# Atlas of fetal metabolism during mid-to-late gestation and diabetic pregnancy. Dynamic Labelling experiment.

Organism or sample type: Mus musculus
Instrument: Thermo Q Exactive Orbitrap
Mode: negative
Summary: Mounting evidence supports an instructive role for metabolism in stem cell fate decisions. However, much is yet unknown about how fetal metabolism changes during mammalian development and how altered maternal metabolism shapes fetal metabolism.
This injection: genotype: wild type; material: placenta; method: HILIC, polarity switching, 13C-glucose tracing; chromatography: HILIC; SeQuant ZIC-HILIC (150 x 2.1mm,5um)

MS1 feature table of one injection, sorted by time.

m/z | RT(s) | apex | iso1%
321.0124 | 391 | 8.7e4 | -
102.0182 | 391 | 8.2e4 | -
269.9633 | 391 | 7.4e4 | -
137.0342 | 391 | 7.2e4 | -
97.0029 | 391 | 7.1e4 | -
168.0416 | 391 | 6.2e4 | -
278.9976 | 391 | 6.1e4 | -
110.0710 | 391 | 4.9e4 | -
254.0145 | 391 | 3.0e4 | -
112.9866 | 394 | 1.1e5 | -
254.6969 | 394 | 7.7e4 | -
189.0029 | 394 | 5.8e4 | -
114.9348 | 394 | 3.7e4 | -
163.0600 | 394 | 2.8e4 | -
107.0488 | 394 | 2.5e4 | -
213.0764 | 394 | 1.9e4 | -
185.1169 | 394 | 1.6e4 | -
122.9661 | 398 | 1.6e5 | -
808.1161 | 398 | 1.3e5 | 32
245.0115 | 398 | 1.1e5 | -
228.9307 | 398 | 1.1e5 | -
162.9589 | 398 | 9.1e4 | -
188.9380 | 398 | 8.1e4 | -
270.0645 | 398 | 7.4e4 | -
72.9917 | 398 | 7.1e4 | -
194.9899 | 398 | 7.0e4 | -
309.1083 | 398 | 6.4e4 | -
367.0505 | 398 | 6.3e4 | -
206.0456 | 398 | 5.9e4 | -
253.0013 | 398 | 5.5e4 | -
234.9904 | 398 | 5.1e4 | -
396.1132 | 398 | 4.8e4 | -
123.9007 | 398 | 4.3e4 | -
206.9486 | 398 | 3.1e4 | -
168.0572 | 398 | 2.1e4 | -
390.0184 | 401 | 1.6e5 | -
346.0327 | 401 | 1.4e5 | -
493.0505 | 401 | 7.9e4 | -
253.0556 | 401 | 5.6e4 | -
249.0541 | 401 | 5.3e4 | -
557.1418 | 401 | 4.3e4 | -
132.8663 | 401 | 3.1e4 | -
285.0210 | 401 | 3.0e4 | -
158.1254 | 401 | 2.5e4 | -
184.9666 | 401 | 2.3e4 | -
169.0856 | 401 | 2.3e4 | -
253.0855 | 401 | 2.1e4 | -
105.0444 | 401 | 2.1e4 | -
150.0658 | 401 | 1.8e4 | -
514.1049 | 404 | 1.2e5 | -
159.0285 | 404 | 1.2e5 | -
376.1000 | 404 | 8.4e4 | -
274.1765 | 404 | 7.3e4 | -
111.0186 | 404 | 7.2e4 | -
208.9847 | 404 | 5.2e4 | -
95.0236 | 404 | 4.5e4 | -
305.0624 | 404 | 4.3e4 | -
232.9236 | 404 | 4.0e4 | -
116.9581 | 404 | 3.9e4 | -
209.0656 | 404 | 3.5e4 | -
234.6957 | 404 | 2.8e4 | 54
78.9553 | 404 | 2.7e4 | -
91.0287 | 404 | 2.4e4 | -
269.2115 | 404 | 2.0e4 | -
101.0706 | 407 | 1.7e5 | -
292.0578 | 407 | 1.7e5 | -
335.0941 | 407 | 1.6e5 | -
427.1245 | 407 | 1.6e5 | -
275.0530 | 407 | 1.5e5 | -
319.0774 | 407 | 1.4e5 | -
183.0399 | 407 | 1.3e5 | -
203.0193 | 407 | 8.3e4 | -
107.0237 | 407 | 7.7e4 | -
371.1293 | 407 | 7.6e4 | -
169.0605 | 407 | 7.4e4 | -
356.1486 | 407 | 7.3e4 | -
150.0158 | 407 | 6.4e4 | -
337.0879 | 407 | 6.3e4 | -
364.0911 | 407 | 6.2e4 | -
183.0164 | 407 | 5.6e4 | -
139.0498 | 407 | 5.5e4 | -
221.0656 | 407 | 4.9e4 | -
80.0104 | 407 | 4.3e4 | -
334.1042 | 407 | 3.7e4 | -
297.2427 | 407 | 2.0e4 | -
227.9988 | 407 | 1.9e4 | -
123.0549 | 407 | 1.9e4 | -
145.0544 | 411 | 1.6e5 | -
333.0581 | 411 | 1.5e5 | -
217.0819 | 411 | 1.2e5 | -
119.0335 | 411 | 1.2e5 | -
830.1510 | 411 | 7.8e4 | -
73.5666 | 411 | 7.7e4 | -
228.9923 | 411 | 7.6e4 | -
808.1693 | 411 | 6.3e4 | -
97.0393 | 411 | 4.9e4 | -
73.6793 | 411 | 4.4e4 | -
310.1133 | 411 | 4.4e4 | -
193.0342 | 411 | 4.1e4 | -
671.1531 | 411 | 4.0e4 | -
217.1182 | 411 | 3.9e4 | -
353.0581 | 411 | 3.8e4 | -
421.1563 | 411 | 3.6e4 | -
122.0318 | 411 | 3.5e4 | -
724.0752 | 411 | 3.5e4 | -
141.9224 | 411 | 2.7e4 | -
168.0805 | 411 | 2.7e4 | -
215.0551 | 411 | 2.5e4 | -
144.0441 | 411 | 2.4e4 | -
145.1219 | 411 | 2.2e4 | -
873.1863 | 411 | 2.2e4 | -
158.0441 | 411 | 2.1e4 | -
312.1713 | 411 | 2.0e4 | -
226.0112 | 411 | 2.0e4 | -
170.0809 | 411 | 1.9e4 | -
179.0548 | 414 | 1.6e5 | -
308.0415 | 414 | 1.5e5 | -
145.0663 | 414 | 1.3e5 | -
148.0035 | 414 | 1.0e5 | -
143.0335 | 414 | 7.6e4 | -
145.0495 | 414 | 6.7e4 | -
408.0101 | 414 | 3.8e4 | -
176.0551 | 414 | 3.8e4 | -
134.8932 | 414 | 3.7e4 | -
283.0291 | 414 | 3.6e4 | -
127.9975 | 414 | 3.2e4 | -
142.0495 | 414 | 3.1e4 | -
194.9046 | 414 | 2.5e4 | -
272.0880 | 417 | 1.6e5 | -
152.5332 | 417 | 9.7e4 | -
337.0767 | 417 | 8.5e4 | -
315.0403 | 417 | 5.7e4 | -
143.0448 | 417 | 3.2e4 | -
141.0155 | 417 | 2.8e4 | -
199.0600 | 417 | 2.8e4 | -
187.0600 | 417 | 2.1e4 | -
119.9747 | 417 | 1.9e4 | -
383.0989 | 420 | 1.7e5 | -
366.1075 | 420 | 1.4e5 | -
365.1338 | 420 | 1.1e5 | -
144.0652 | 420 | 7.9e4 | -
336.0781 | 420 | 6.2e4 | -
152.0008 | 420 | 6.2e4 | -
283.1031 | 420 | 5.3e4 | -
173.0443 | 420 | 3.9e4 | -
189.0757 | 420 | 3.1e4 | -
250.1440 | 420 | 1.9e4 | -
146.0349 | 423 | 1.4e5 | -
359.0436 | 423 | 1.3e5 | -
128.0389 | 423 | 1.1e5 | -
277.0471 | 423 | 1.0e5 | -
140.0703 | 423 | 9.1e4 | -
563.1770 | 423 | 6.2e4 | -
298.1124 | 423 | 6.1e4 | -
82.0284 | 423 | 5.1e4 | -
458.1504 | 423 | 4.6e4 | -
382.1025 | 423 | 4.4e4 | -
129.0308 | 423 | 4.2e4 | -
386.1297 | 423 | 4.0e4 | -
241.2164 | 423 | 3.0e4 | -
99.0186 | 423 | 2.2e4 | -
153.0155 | 423 | 2.1e4 | -
167.0100 | 426 | 1.7e5 | -
381.1089 | 426 | 1.5e5 | -
809.1520 | 426 | 1.3e5 | -
300.0846 | 426 | 1.3e5 | -
556.1981 | 426 | 1.2e5 | -
207.0027 | 426 | 1.2e5 | -
513.1960 | 426 | 1.1e5 | -
357.1323 | 426 | 1.1e5 | -
184.0003 | 426 | 1.1e5 | -
321.0781 | 426 | 1.0e5 | -
442.1228 | 426 | 9.4e4 | -
243.0613 | 426 | 8.7e4 | -
335.0739 | 426 | 8.1e4 | -
423.1556 | 426 | 7.9e4 | -
397.0780 | 426 | 7.5e4 | -
100.0389 | 426 | 7.2e4 | -
293.0418 | 426 | 7.1e4 | -
292.0715 | 426 | 7.0e4 | -
254.9877 | 426 | 6.7e4 | -
575.1967 | 426 | 6.2e4 | -
493.1271 | 426 | 5.9e4 | -
230.0186 | 426 | 5.9e4 | -
151.0150 | 426 | 5.7e4 | -
261.0632 | 426 | 4.5e4 | -
199.0363 | 426 | 4.4e4 | -
179.0103 | 426 | 4.4e4 | -
338.0417 | 426 | 4.2e4 | -
578.1800 | 426 | 4.0e4 | -
298.0533 | 426 | 3.5e4 | -
597.1778 | 426 | 3.2e4 | -
180.0653 | 426 | 1.7e4 | -
171.0112 | 429 | 1.7e5 | -
426.1093 | 429 | 1.5e5 | -
296.0369 | 429 | 1.5e5 | -
341.1487 | 429 | 1.3e5 | -
260.0225 | 429 | 1.1e5 | -
213.0158 | 429 | 1.1e5 | -
316.1153 | 429 | 9.6e4 | -
436.1575 | 429 | 7.9e4 | -
338.0723 | 429 | 5.5e4 | -
448.1208 | 429 | 5.4e4 | -
171.0170 | 429 | 5.1e4 | -
256.1086 | 429 | 5.0e4 | -
200.0551 | 429 | 4.9e4 | -
214.9691 | 429 | 4.9e4 | -
144.9657 | 429 | 4.8e4 | -
160.9606 | 429 | 4.6e4 | -
419.0966 | 429 | 4.0e4 | -
187.0169 | 429 | 3.9e4 | -
208.9611 | 429 | 3.4e4 | -
174.9763 | 429 | 3.2e4 | -
157.0603 | 429 | 2.9e4 | -
269.2479 | 429 | 2.1e4 | -
190.9883 | 432 | 1.5e5 | -
304.1141 | 432 | 1.5e5 | -
310.1246 | 432 | 1.4e5 | -
457.1676 | 432 | 1.3e5 | -
346.0737 | 432 | 1.3e5 | -
322.0580 | 432 | 9.3e4 | -
192.0354 | 432 | 7.3e4 | -
96.9977 | 432 | 7.3e4 | -
126.0159 | 432 | 6.7e4 | -
137.9878 | 432 | 6.1e4 | -
141.0113 | 432 | 6.0e4 | -
88.0419 | 432 | 5.7e4 | -
126.0135 | 432 | 4.9e4 | -
250.0623 | 432 | 3.9e4 | -
95.0124 | 432 | 3.2e4 | -
543.1610 | 432 | 3.2e4 | -
130.9971 | 432 | 3.0e4 | -
280.0194 | 435 | 1.4e5 | -
443.1371 | 435 | 1.3e5 | -
217.0818 | 435 | 1.1e5 | -
83.0124 | 435 | 9.3e4 | -
379.0674 | 435 | 9.2e4 | -
469.0877 | 435 | 7.8e4 | -
132.9656 | 435 | 6.6e4 | -
322.0720 | 435 | 6.0e4 | -
188.9614 | 435 | 5.2e4 | -
152.9792 | 435 | 4.7e4 | -
150.9762 | 435 | 4.6e4 | -
187.1075 | 435 | 4.0e4 | -
132.0235 | 438 | 1.3e5 | -
264.1080 | 438 | 1.2e5 | -
266.0038 | 438 | 1.1e5 | -
188.1028 | 438 | 1.0e5 | -
140.0105 | 438 | 8.8e4 | -
389.1318 | 438 | 8.7e4 | -
145.0969 | 438 | 6.3e4 | -
302.0014 | 438 | 5.9e4 | -
287.9859 | 438 | 5.1e4 | -
243.0976 | 438 | 4.2e4 | -
154.0261 | 438 | 2.5e4 | -
133.0259 | 441 | 1.3e5 | -
159.0284 | 441 | 1.1e5 | -
142.0497 | 441 | 1.1e5 | -
309.0306 | 441 | 1.1e5 | -
169.0604 | 441 | 9.8e4 | -
195.0401 | 441 | 9.6e4 | -
139.0499 | 441 | 7.8e4 | -
80.9637 | 441 | 7.6e4 | -
182.0421 | 441 | 7.5e4 | -
213.0504 | 441 | 7.1e4 | -
315.0947 | 441 | 5.7e4 | -
284.0379 | 441 | 4.5e4 | -
169.9847 | 441 | 4.3e4 | -
279.0260 | 441 | 3.5e4 | -
320.9862 | 441 | 3.5e4 | -
343.1166 | 441 | 3.5e4 | -
202.1185 | 441 | 3.4e4 | -
72.0077 | 441 | 3.0e4 | -
304.0776 | 441 | 2.9e4 | -
269.0207 | 441 | 2.4e4 | -
144.0440 | 441 | 2.3e4 | -
351.0926 | 445 | 1.7e5 | -
337.0620 | 445 | 1.3e5 | -
345.0277 | 445 | 1.2e5 | -
359.0434 | 445 | 1.2e5 | -
397.1133 | 445 | 1.1e5 | -
150.9931 | 445 | 1.1e5 | -
329.0593 | 445 | 9.4e4 | -
410.0971 | 445 | 9.2e4 | -
405.0642 | 445 | 9.2e4 | -
329.1110 | 445 | 5.9e4 | -
175.0364 | 445 | 5.6e4 | -
423.0284 | 445 | 5.6e4 | -
205.9592 | 445 | 5.3e4 | -
225.0982 | 445 | 4.8e4 | -
451.0849 | 445 | 4.8e4 | -
391.0487 | 445 | 3.8e4 | -
214.9597 | 445 | 2.8e4 | -
228.0632 | 445 | 2.7e4 | -
343.0898 | 448 | 1.5e5 | -
196.0214 | 448 | 1.1e5 | -
214.0558 | 448 | 6.2e4 | -
273.9913 | 448 | 5.8e4 | -
144.0763 | 448 | 4.8e4 | -
334.0065 | 448 | 3.9e4 | -
195.0053 | 448 | 3.9e4 | -
215.0456 | 448 | 3.5e4 | -
276.0222 | 448 | 3.3e4 | -
96.9649 | 448 | 3.1e4 | -
214.0612 | 448 | 2.7e4 | -
225.0637 | 448 | 2.6e4 | -
176.9345 | 448 | 2.5e4 | -
234.0138 | 448 | 2.4e4 | -
207.9548 | 448 | 2.0e4 | -
144.1096 | 448 | 2.0e4 | -
316.0333 | 450 | 8.8e4 | -
382.0990 | 450 | 5.0e4 | -
428.0558 | 450 | 4.8e4 | -
109.9406 | 450 | 1.9e4 | -
117.0543 | 450 | 1.4e4 | -
144.0288 | 450 | 1.4e4 | -
95.9604 | 454 | 1.5e5 | -
341.1076 | 454 | 1.3e5 | 16
111.0073 | 454 | 1.2e5 | -
118.9501 | 454 | 1.1e5 | -
294.0504 | 454 | 1.1e5 | -
180.9506 | 454 | 7.4e4 | -
136.9607 | 454 | 6.3e4 | -
280.0347 | 454 | 6.0e4 | -
224.0222 | 454 | 4.9e4 | -
144.9740 | 454 | 4.6e4 | -
250.0922 | 454 | 4.2e4 | -
98.9724 | 454 | 3.8e4 | -
162.0216 | 454 | 3.4e4 | -
242.9431 | 454 | 2.7e4 | -
449.1056 | 454 | 2.6e4 | -
84.0441 | 454 | 2.5e4 | -
240.1426 | 454 | 1.8e4 | -
224.0819 | 454 | 1.4e4 | -
125.0958 | 454 | 1.4e4 | -
155.0641 | 454 | 1.2e4 | -
229.0818 | 457 | 9.9e4 | -
331.0124 | 457 | 9.7e4 | -
244.0323 | 457 | 8.8e4 | -
299.9858 | 457 | 8.1e4 | -
309.0308 | 457 | 7.6e4 | -
520.1422 | 457 | 4.4e4 | -
359.0591 | 457 | 4.1e4 | -
306.0489 | 457 | 4.0e4 | -
211.9987 | 457 | 4.0e4 | -
321.9673 | 457 | 3.1e4 | -
349.1192 | 457 | 2.3e4 | -
168.0086 | 457 | 2.0e4 | -
270.0093 | 457 | 1.3e4 | -
236.1043 | 457 | 1.2e4 | -
228.2040 | 457 | 1.2e4 | -
259.9756 | 460 | 1.2e5 | -
203.0661 | 460 | 9.7e4 | -
480.1818 | 460 | 8.4e4 | -
316.1139 | 460 | 5.9e4 | -
299.9680 | 460 | 5.1e4 | -
356.1063 | 460 | 4.1e4 | -
236.0638 | 460 | 2.7e4 | -
162.0759 | 460 | 1.9e4 | -
313.0518 | 460 | 1.8e4 | -
185.0555 | 463 | 6.6e4 | -
382.5490 | 463 | 6.5e4 | 31
296.0854 | 463 | 5.4e4 | -
214.9691 | 463 | 5.0e4 | -
766.1056 | 463 | 3.3e4 | -
258.0586 | 463 | 3.0e4 | -
239.0156 | 463 | 2.9e4 | -
352.9958 | 463 | 2.3e4 | -
134.8932 | 463 | 2.3e4 | -
295.9883 | 463 | 1.9e4 | -
164.0102 | 463 | 1.7e4 | -
131.0448 | 463 | 1.4e4 | -
196.0689 | 466 | 9.0e4 | -
254.9618 | 466 | 4.5e4 | -
226.9953 | 466 | 3.5e4 | -
335.0114 | 466 | 2.9e4 | -
184.9666 | 466 | 2.1e4 | -
172.9566 | 469 | 1.7e5 | -
509.0799 | 469 | 1.4e5 | 14
154.9459 | 469 | 1.2e5 | -
162.9592 | 469 | 1.2e5 | -
188.9381 | 469 | 1.1e5 | -
188.0098 | 469 | 9.5e4 | -
171.0397 | 469 | 9.5e4 | -
170.9834 | 469 | 8.2e4 | -
173.0917 | 469 | 7.9e4 | -
334.8950 | 469 | 5.6e4 | -
416.0252 | 469 | 5.6e4 | -
294.9027 | 469 | 5.3e4 | -
206.9487 | 469 | 4.7e4 | -
580.0440 | 469 | 4.3e4 | -
400.8665 | 469 | 3.7e4 | -
108.0111 | 469 | 3.5e4 | -
329.0293 | 469 | 3.5e4 | -
268.0852 | 469 | 3.1e4 | -
204.9121 | 469 | 3.0e4 | -
451.0387 | 469 | 2.8e4 | -
445.9733 | 469 | 2.7e4 | -
277.9236 | 469 | 2.5e4 | -
312.0103 | 469 | 2.5e4 | -
